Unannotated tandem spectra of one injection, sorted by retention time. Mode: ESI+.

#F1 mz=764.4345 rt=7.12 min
764.4362 (100)
184.0735 (24)
746.4318 (22)
70.9577 (17)
730.4291 (6)
104.1079 (2)
664.3457 (2)
608.3170 (2)
452.4172 (1)
666.8574 (1)
554.9865 (1)
214.2661 (1)
225.9347 (1)
149.0556 (1)

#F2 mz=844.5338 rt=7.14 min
844.5316 (100)
71.0526 (26)
826.5164 (14)
71.0571 (12)
723.4169 (4)
393.8822 (3)
473.3864 (3)
184.0735 (3)
538.3384 (3)
68.0353 (3)
236.9583 (3)
70.9130 (2)

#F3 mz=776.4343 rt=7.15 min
776.4354 (100)
758.4261 (31)
184.0735 (30)
742.4329 (12)
740.4131 (4)
723.7045 (2)
251.9529 (1)
539.9067 (1)

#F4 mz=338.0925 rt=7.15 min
74.0972 (100)
71.0352 (26)
71.0309 (14)
184.0738 (4)
99.0446 (4)

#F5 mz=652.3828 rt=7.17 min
652.3835 (100)
184.0733 (25)
71.0944 (21)
496.2669 (3)
71.0990 (3)
552.2975 (3)
167.0148 (2)
183.0685 (2)
200.2317 (2)
132.0659 (2)
63.9571 (2)
76.9758 (2)

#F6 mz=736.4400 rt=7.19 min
736.4398 (100)
718.4229 (29)
184.0739 (24)
723.5195 (8)
700.5266 (8)
548.0710 (8)
299.8985 (7)
58.8945 (7)
255.2447 (7)
303.9337 (7)
337.7260 (7)
155.8672 (6)
62.0727 (6)
81.8671 (6)
107.9979 (5)

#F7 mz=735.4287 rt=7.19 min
735.4288 (100)
71.0251 (20)
71.0207 (15)
184.0735 (13)
717.4301 (5)
733.0234 (4)
723.3542 (4)
529.1752 (3)
618.4777 (3)
454.0416 (3)
636.9534 (3)
388.7839 (3)
611.4205 (2)
193.1194 (2)
536.2213 (2)

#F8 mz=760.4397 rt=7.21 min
743.4357 (100)
184.0745 (21)
723.7911 (5)
420.6699 (5)
530.6003 (4)
169.9491 (3)

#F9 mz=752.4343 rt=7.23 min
752.4357 (100)
734.4204 (37)
184.0736 (32)
71.0703 (24)
718.4253 (14)
71.0661 (10)
716.4167 (3)
658.1219 (3)
238.2966 (3)
199.0691 (3)
164.0528 (2)
201.9826 (2)
60.9523 (2)
113.0551 (2)
206.8885 (2)
102.9914 (2)
182.1976 (2)
76.8920 (2)

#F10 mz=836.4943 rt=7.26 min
836.4966 (100)
723.5414 (12)
760.7818 (9)
184.0740 (8)
80.9163 (7)
116.8800 (7)

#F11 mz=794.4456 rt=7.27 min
794.4417 (100)
776.4398 (45)
184.0734 (41)
760.4352 (8)
390.7734 (4)
625.6060 (4)
580.5253 (4)
626.3092 (4)
197.8516 (4)
59.8971 (3)
78.9004 (3)

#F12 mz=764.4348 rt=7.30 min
764.4362 (100)
184.0738 (19)
746.4283 (16)
730.4285 (6)
608.3237 (4)
104.1078 (4)
664.3464 (1)
180.1037 (1)
634.3380 (1)
557.6616 (1)
188.1885 (1)

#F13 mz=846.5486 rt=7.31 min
846.5480 (100)
828.5416 (24)
71.0556 (21)
71.0600 (14)
380.2769 (3)
107.0633 (3)
62.0447 (2)
101.0680 (2)

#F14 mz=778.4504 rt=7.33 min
778.4503 (100)
760.4406 (70)
184.0735 (50)
744.4448 (21)
742.4338 (6)
72.0138 (5)

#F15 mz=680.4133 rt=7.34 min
680.4203 (100)
662.4083 (29)
184.0738 (22)
339.2729 (7)
384.2325 (7)
183.8512 (5)
117.1255 (5)

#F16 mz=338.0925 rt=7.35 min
74.0972 (100)
184.0741 (12)
145.8188 (3)
93.0643 (3)
179.0721 (3)

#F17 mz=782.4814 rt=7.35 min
782.4896 (100)
71.0933 (45)
184.0736 (15)
71.0902 (8)
701.0026 (6)
746.6632 (5)
623.2429 (5)
391.0721 (5)
408.8416 (4)
112.1174 (4)
608.0202 (4)
103.8467 (4)

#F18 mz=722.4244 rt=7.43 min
722.4243 (100)
704.4129 (41)
184.0736 (35)
688.4169 (17)
622.3397 (3)
686.4030 (3)
91.9158 (2)
361.0460 (2)
227.9345 (2)

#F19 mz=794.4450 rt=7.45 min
794.4423 (100)
184.0736 (40)
776.4317 (37)
760.4385 (17)
621.8259 (4)
577.5766 (4)
674.2564 (4)
101.0634 (3)
197.0110 (3)
174.0043 (3)
84.9572 (3)

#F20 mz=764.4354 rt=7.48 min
764.4373 (100)
746.4286 (27)
184.0735 (24)
730.4348 (11)
723.5750 (3)
298.7114 (2)
655.5519 (2)
248.0114 (2)
757.6833 (2)
154.9290 (1)

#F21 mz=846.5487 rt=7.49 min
846.5455 (100)
828.5352 (23)
71.0630 (21)
184.0742 (4)
71.0589 (4)
746.4539 (3)
723.9877 (2)
131.0438 (2)
539.3242 (2)
355.0916 (2)
145.8165 (2)
90.9044 (1)
72.0915 (1)

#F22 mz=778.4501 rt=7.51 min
778.4502 (100)
760.4403 (56)
184.0735 (40)
744.4449 (22)
742.4306 (5)

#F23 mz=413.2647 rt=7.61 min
413.2649 (100)
336.2153 (25)
184.0742 (25)
280.1570 (7)
155.8142 (6)
80.0041 (6)
162.8299 (6)
111.0661 (6)

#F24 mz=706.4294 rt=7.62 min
688.4192 (100)
706.4275 (60)
184.0735 (20)
672.4237 (6)

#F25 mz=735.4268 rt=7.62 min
735.4302 (100)
184.0737 (16)
717.4197 (13)
723.6909 (6)
708.1990 (4)
731.3652 (4)

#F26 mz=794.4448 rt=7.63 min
794.4400 (100)
184.0735 (48)
776.4362 (38)
760.4377 (14)
723.7225 (10)
758.4251 (5)
366.7463 (4)
516.6052 (4)
281.7841 (4)
532.5522 (4)
438.4220 (4)
73.0977 (3)
245.9166 (3)

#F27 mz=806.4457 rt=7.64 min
70.9834 (100)
184.0739 (55)
788.4417 (19)
310.8256 (11)
292.9054 (10)
323.3785 (10)
213.8956 (9)

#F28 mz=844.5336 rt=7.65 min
844.5324 (100)
826.5176 (13)
723.7236 (3)
184.0745 (3)
598.2748 (2)
374.3782 (2)
609.0050 (2)

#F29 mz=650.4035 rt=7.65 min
650.4053 (100)
184.0744 (10)
417.9252 (3)
306.3729 (3)
157.9587 (3)
343.8738 (3)
57.0099 (2)

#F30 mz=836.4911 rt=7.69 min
836.4939 (100)
818.4754 (8)
723.6673 (7)
527.5213 (6)
196.2310 (6)
468.7086 (6)
215.9558 (6)
516.3494 (5)
72.9654 (5)

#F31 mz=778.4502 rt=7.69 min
778.4496 (100)
760.4404 (57)
184.0736 (50)
744.4426 (24)
742.4388 (6)

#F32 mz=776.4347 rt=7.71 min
776.4362 (100)
184.0735 (44)
758.4252 (43)
742.4293 (18)
740.4159 (4)

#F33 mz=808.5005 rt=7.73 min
184.0739 (100)
723.7061 (27)
505.1883 (21)
384.0025 (20)
288.1219 (19)
456.2829 (18)
81.1177 (17)
330.1709 (16)
180.8932 (16)

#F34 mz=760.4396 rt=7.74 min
743.4337 (100)
184.0738 (20)
727.4414 (3)

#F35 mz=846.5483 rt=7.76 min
71.0721 (100)
830.5272 (58)
71.0766 (32)
184.0741 (21)
486.9679 (17)
383.7700 (14)
526.5519 (12)
692.7838 (12)
728.6210 (12)
519.7410 (12)
511.3964 (10)
174.9690 (9)

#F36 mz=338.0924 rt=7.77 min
74.0972 (100)
70.9678 (42)
70.9637 (13)
184.0733 (8)
156.9316 (4)
246.2941 (4)
136.1686 (3)
115.1280 (3)

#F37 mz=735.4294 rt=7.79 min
735.4286 (100)
184.0739 (19)
717.4225 (13)
723.5480 (6)
694.6857 (4)
712.8867 (4)
200.0920 (3)
60.9505 (2)
62.9026 (2)
52.0165 (2)

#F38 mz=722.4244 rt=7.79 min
722.4247 (100)
704.4139 (69)
184.0735 (57)
688.4232 (22)
686.3975 (3)
704.3071 (3)
408.0284 (3)
690.9708 (2)
582.2665 (2)
278.7381 (2)

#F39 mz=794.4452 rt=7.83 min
184.0734 (100)
776.4342 (78)
760.4385 (39)
390.0519 (6)
758.4244 (6)
294.8068 (4)

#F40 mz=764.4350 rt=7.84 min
764.4362 (100)
746.4260 (39)
184.0735 (37)
730.4296 (17)
728.4164 (3)
104.1077 (2)
608.3244 (1)
664.3517 (1)

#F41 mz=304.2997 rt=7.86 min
304.3008 (100)
71.0780 (31)
71.0824 (30)
270.3315 (6)
113.0603 (5)
50.0277 (4)

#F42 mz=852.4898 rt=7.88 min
184.0738 (100)
723.4707 (50)
234.1852 (33)
223.8320 (32)
102.9182 (26)
61.9484 (23)

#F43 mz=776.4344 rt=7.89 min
776.4357 (100)
758.4244 (53)
184.0735 (48)
742.4297 (20)
740.4107 (5)

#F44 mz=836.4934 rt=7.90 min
836.4938 (100)
184.0741 (8)
723.7048 (6)
818.4891 (6)
383.0359 (5)
513.9658 (4)

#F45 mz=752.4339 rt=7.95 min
752.4359 (100)
184.0737 (41)
734.4275 (25)
718.4278 (16)
117.0540 (3)
383.2633 (3)
179.1401 (3)
168.1271 (3)

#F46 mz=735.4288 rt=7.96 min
735.4282 (100)
184.0735 (19)
717.4240 (6)
723.4977 (4)
512.5010 (3)
132.8538 (3)
576.4960 (3)
533.6399 (3)
215.9409 (3)
194.1889 (3)

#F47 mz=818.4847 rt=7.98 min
818.4810 (100)
71.0884 (62)
71.0843 (16)
800.4644 (14)
184.0733 (10)
723.4710 (9)
609.0328 (7)
644.7266 (7)

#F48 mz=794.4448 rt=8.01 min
794.4372 (100)
184.0735 (54)
776.4333 (49)
760.4326 (19)
690.5777 (3)
267.2398 (3)
238.2632 (2)
176.8351 (2)
251.1615 (2)
164.8217 (2)

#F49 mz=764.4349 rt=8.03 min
764.4377 (100)
746.4280 (41)
184.0735 (40)
730.4262 (14)
723.6427 (3)
728.4182 (2)
589.6210 (2)
139.1335 (2)
351.1686 (1)
230.2813 (1)
153.0573 (1)
224.7808 (1)

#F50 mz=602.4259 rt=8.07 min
602.4307 (100)
184.0742 (16)
521.3484 (6)
527.8698 (5)
387.7932 (5)
439.1260 (5)
382.9103 (5)
251.2108 (5)
468.8832 (4)
64.0038 (4)
204.2543 (4)

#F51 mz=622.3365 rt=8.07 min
622.3337 (100)
184.0736 (16)
358.4235 (3)
435.0057 (3)
76.0970 (2)
82.9452 (2)
66.9691 (2)

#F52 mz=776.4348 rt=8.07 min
776.4352 (100)
758.4247 (67)
184.0735 (63)
742.4295 (27)
740.4135 (6)
676.3414 (2)

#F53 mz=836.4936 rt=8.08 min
836.4952 (100)
184.0740 (18)
818.4842 (7)
467.2455 (4)
397.7211 (4)
82.9902 (4)
128.8593 (3)

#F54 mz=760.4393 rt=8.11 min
743.4341 (100)
184.0734 (48)
727.4393 (22)
462.1767 (5)
189.8120 (5)
723.5653 (4)
393.6794 (4)
185.0778 (4)
737.0308 (4)
439.9280 (4)
79.9038 (3)
156.8392 (3)

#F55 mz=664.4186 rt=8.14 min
664.4189 (100)
184.0735 (20)
646.4091 (12)
619.3265 (4)
551.1732 (3)
388.7544 (3)
232.1060 (3)
381.6934 (3)
165.8886 (3)
154.0036 (3)
71.9464 (2)

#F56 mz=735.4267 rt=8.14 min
735.4272 (100)
184.0735 (39)
717.4203 (20)
723.7036 (7)
701.4221 (6)
629.2642 (5)
488.9975 (5)
401.1552 (5)
331.8667 (4)
256.8515 (4)
163.8991 (4)

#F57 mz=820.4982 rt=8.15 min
820.5026 (100)
184.0740 (15)
802.4734 (12)
723.6719 (5)
420.8375 (4)
328.7193 (4)
811.4453 (4)
456.4188 (3)
146.0209 (3)

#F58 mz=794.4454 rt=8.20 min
794.4402 (100)
184.0736 (49)
776.4354 (34)
760.4440 (20)
723.7739 (4)
266.1316 (3)
635.4043 (3)
97.9500 (3)
105.1105 (2)
72.0989 (2)
122.9949 (2)
132.1739 (2)

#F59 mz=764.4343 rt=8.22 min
764.4448 (100)
184.0734 (50)
746.4313 (46)
730.4288 (22)
723.9684 (4)
728.4018 (4)
418.8043 (3)
526.2094 (3)
413.4038 (3)
67.9742 (2)
96.0003 (2)

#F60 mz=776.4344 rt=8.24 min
776.4354 (100)
758.4243 (51)
184.0734 (50)
742.4288 (22)
740.4141 (5)
636.3185 (3)
72.0214 (2)

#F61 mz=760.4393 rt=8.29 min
743.4342 (100)
184.0734 (35)
727.4430 (13)
185.0767 (3)

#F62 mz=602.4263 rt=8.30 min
602.4299 (100)
184.0738 (16)
521.3489 (4)
539.3582 (4)
449.6624 (4)
146.8154 (3)
151.1059 (3)

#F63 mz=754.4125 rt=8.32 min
754.4187 (100)
184.0736 (33)
71.0362 (30)
736.4105 (9)
723.3182 (4)
581.6846 (3)
582.3047 (3)
402.2358 (2)
106.0264 (2)
219.8473 (2)
358.9785 (2)

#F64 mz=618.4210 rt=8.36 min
618.4222 (100)
184.0741 (25)
578.1241 (7)
572.8047 (6)
550.8285 (6)
363.0278 (5)
317.0587 (5)
145.0136 (5)

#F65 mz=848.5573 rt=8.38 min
830.5270 (100)
184.0744 (42)
723.5008 (15)
408.1210 (10)

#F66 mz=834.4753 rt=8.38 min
70.9864 (100)
70.9820 (54)
184.0742 (21)
723.6220 (19)
825.4584 (14)
391.1042 (12)
226.1874 (12)
177.8934 (11)
197.8926 (11)
89.0588 (9)

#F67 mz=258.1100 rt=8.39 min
258.1104 (100)
104.1075 (96)
71.0645 (34)
243.8899 (4)

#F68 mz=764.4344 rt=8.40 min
764.4426 (100)
746.4263 (50)
184.0736 (46)
730.4308 (26)
728.4142 (7)
723.5468 (3)
390.8684 (2)
471.2169 (2)
113.0366 (2)
185.8715 (2)
386.4310 (2)
595.1697 (2)
209.1037 (2)

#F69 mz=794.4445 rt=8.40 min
794.4407 (100)
184.0734 (46)
776.4319 (33)
760.4346 (16)
517.2672 (4)
170.8104 (3)
317.7394 (3)
138.0668 (3)
102.9141 (2)
92.8650 (2)

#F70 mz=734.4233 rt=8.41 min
184.0735 (100)
717.4210 (62)
701.4266 (24)
185.0776 (9)
723.5952 (8)
543.1343 (7)
169.1691 (7)
289.8465 (6)
207.1920 (6)
123.8758 (6)
130.9332 (5)
141.1518 (5)
101.1348 (5)
64.0028 (4)

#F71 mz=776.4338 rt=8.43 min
776.4354 (100)
758.4245 (69)
184.0735 (66)
742.4297 (35)
740.4136 (7)
676.3514 (2)

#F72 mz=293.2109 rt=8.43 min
293.2114 (100)
71.0445 (76)
71.0413 (11)
237.1131 (10)
278.0526 (7)
150.1975 (7)

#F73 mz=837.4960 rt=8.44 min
837.4971 (100)
184.0742 (17)
819.4908 (7)
723.7488 (7)
604.2499 (6)
697.9540 (6)
403.4634 (5)
393.4197 (5)
106.0502 (4)

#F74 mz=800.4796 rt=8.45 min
184.0743 (100)
723.5867 (44)
791.4856 (26)
266.7744 (23)
262.7544 (23)
394.7433 (23)

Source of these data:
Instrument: Q Exactive
Sample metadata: run type: standard; material: lipid standard mix
Project: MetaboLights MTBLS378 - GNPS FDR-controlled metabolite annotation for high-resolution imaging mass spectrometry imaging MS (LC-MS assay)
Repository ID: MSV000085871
